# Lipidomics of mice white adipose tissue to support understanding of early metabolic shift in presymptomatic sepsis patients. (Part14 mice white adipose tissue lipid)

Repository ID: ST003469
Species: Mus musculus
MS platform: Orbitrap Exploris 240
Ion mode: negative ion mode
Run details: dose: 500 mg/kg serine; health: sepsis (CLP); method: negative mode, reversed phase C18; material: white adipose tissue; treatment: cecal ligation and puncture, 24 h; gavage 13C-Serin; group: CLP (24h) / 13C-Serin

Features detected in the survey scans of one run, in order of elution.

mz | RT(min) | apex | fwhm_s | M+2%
227.494 | 8.10 | 2.2e5 | 14 | -
317.072 | 8.10 | 2.2e5 | 8 | -
1109.109 | 8.10 | 2.1e5 | 10 | -
867.186 | 8.10 | 2.0e5 | 7 | -
315.058 | 8.10 | 1.9e5 | 5 | -
987.210 | 8.10 | 1.8e5 | 5 | -
237.812 | 8.10 | 1.7e5 | 6 | -
655.158 | 8.10 | 1.6e5 | 10 | -
742.160 | 8.11 | 5.0e5 | 8 | -
1091.105 | 8.11 | 4.6e5 | 14 | -
729.178 | 8.11 | 3.4e5 | 19 | -
242.056 | 8.11 | 2.7e5 | 5 | -
1063.228 | 8.11 | 2.5e5 | 8 | -
372.901 | 8.11 | 2.1e5 | 18 | -
1035.155 | 8.11 | 2.0e5 | 12 | -
974.219 | 8.11 | 1.6e5 | 9 | -
507.121 | 8.12 | 1.1e6 | 7 | -
203.087 | 8.12 | 1.0e6 | 14 | -
579.070 | 8.12 | 8.4e5 | 8 | 45
669.119 | 8.12 | 6.6e5 | 6 | 47
955.124 | 8.12 | 5.1e5 | 8 | -
997.122 | 8.12 | 4.5e5 | 10 | -
1069.066 | 8.12 | 4.4e5 | 10 | -
1066.068 | 8.12 | 4.0e5 | 10 | -
1005.153 | 8.12 | 3.9e5 | 9 | -
1118.136 | 8.12 | 2.9e5 | 11 | 72
937.181 | 8.12 | 2.3e5 | 7 | -
1086.129 | 8.12 | 2.1e5 | 12 | -
982.226 | 8.12 | 2.1e5 | 6 | -
731.176 | 8.12 | 1.9e5 | 10 | -
1071.179 | 8.12 | 1.9e5 | 12 | -
939.178 | 8.12 | 1.7e5 | 5 | -
1090.179 | 8.12 | 1.5e5 | 10 | -
1093.102 | 8.13 | 4.0e5 | 13 | -
310.931 | 8.13 | 2.6e5 | 7 | -
241.063 | 8.13 | 2.3e5 | 8 | -
787.165 | 8.13 | 1.9e5 | 7 | -
203.074 | 8.14 | 4.4e5 | 15 | -
1028.098 | 8.14 | 3.1e5 | 17 | -
1034.155 | 8.14 | 2.4e5 | 7 | -
1023.125 | 8.14 | 2.0e5 | 6 | -
894.482 | 8.14 | 1.9e5 | 10 | -
1021.124 | 8.14 | 1.9e5 | 6 | -
832.511 | 8.15 | 3.1e5 | 8 | -
509.119 | 8.15 | 2.9e5 | 8 | -
227.491 | 8.15 | 1.7e5 | 9 | -
434.872 | 8.15 | 1.6e5 | 12 | -
1090.104 | 8.17 | 4.5e5 | 14 | -
1092.103 | 8.18 | 5.4e5 | 14 | -
977.130 | 8.18 | 1.9e5 | 8 | -
1038.130 | 8.19 | 2.9e5 | 14 | -
862.184 | 8.19 | 2.3e5 | 8 | -
655.087 | 8.19 | 2.1e5 | 8 | -
833.516 | 8.19 | 1.5e5 | 4 | -
749.134 | 8.20 | 1.2e6 | 9 | -
966.102 | 8.20 | 3.2e5 | 7 | -
893.168 | 8.20 | 3.1e5 | 6 | -
653.087 | 8.21 | 5.2e5 | 7 | -
968.089 | 8.21 | 4.7e5 | 10 | -
970.083 | 8.21 | 3.7e5 | 10 | -
921.083 | 8.21 | 3.5e5 | 9 | -
976.130 | 8.21 | 3.1e5 | 10 | -
927.562 | 8.21 | 2.8e5 | 9 | -
811.127 | 8.21 | 2.5e5 | 9 | -
1001.095 | 8.21 | 2.4e5 | 4 | -
902.178 | 8.21 | 2.0e5 | 7 | -
978.127 | 8.21 | 1.8e5 | 5 | -
928.073 | 8.22 | 5.6e5 | 8 | -
930.113 | 8.22 | 5.2e5 | 7 | -
672.101 | 8.22 | 2.7e5 | 7 | -
958.534 | 8.22 | 2.0e5 | 14 | -
787.575 | 8.22 | 1.7e5 | 9 | -
951.106 | 8.22 | 1.5e5 | 6 | -
863.182 | 8.22 | 1.4e5 | 7 | -
931.111 | 8.23 | 5.0e5 | 7 | -
961.052 | 8.23 | 4.8e5 | 8 | -
892.171 | 8.23 | 4.2e5 | 12 | -
946.155 | 8.23 | 2.2e5 | 6 | -
933.577 | 8.23 | 1.8e5 | 6 | -
948.246 | 8.23 | 1.5e5 | 6 | -
859.185 | 8.24 | 5.3e5 | 10 | 79
865.593 | 8.24 | 5.1e5 | 9 | -
920.081 | 8.24 | 4.5e5 | 7 | -
796.598 | 8.24 | 3.8e5 | 9 | -
983.089 | 8.24 | 2.6e5 | 7 | 60
928.564 | 8.24 | 1.9e5 | 9 | -
813.126 | 8.24 | 1.6e5 | 5 | -
950.091 | 8.24 | 1.5e5 | 6 | -
874.161 | 8.25 | 1.3e6 | 12 | -
671.099 | 8.25 | 3.7e5 | 8 | -
969.086 | 8.25 | 3.5e5 | 10 | -
982.088 | 8.25 | 2.6e5 | 7 | -
673.097 | 8.25 | 2.2e5 | 6 | -
897.566 | 8.25 | 2.0e5 | 11 | -
595.123 | 8.25 | 1.6e5 | 7 | -
900.181 | 8.26 | 5.4e5 | 10 | -
819.176 | 8.26 | 3.8e5 | 11 | -
654.089 | 8.26 | 2.9e5 | 10 | -
918.206 | 8.26 | 2.2e5 | 8 | -
912.453 | 8.26 | 2.0e5 | 6 | -
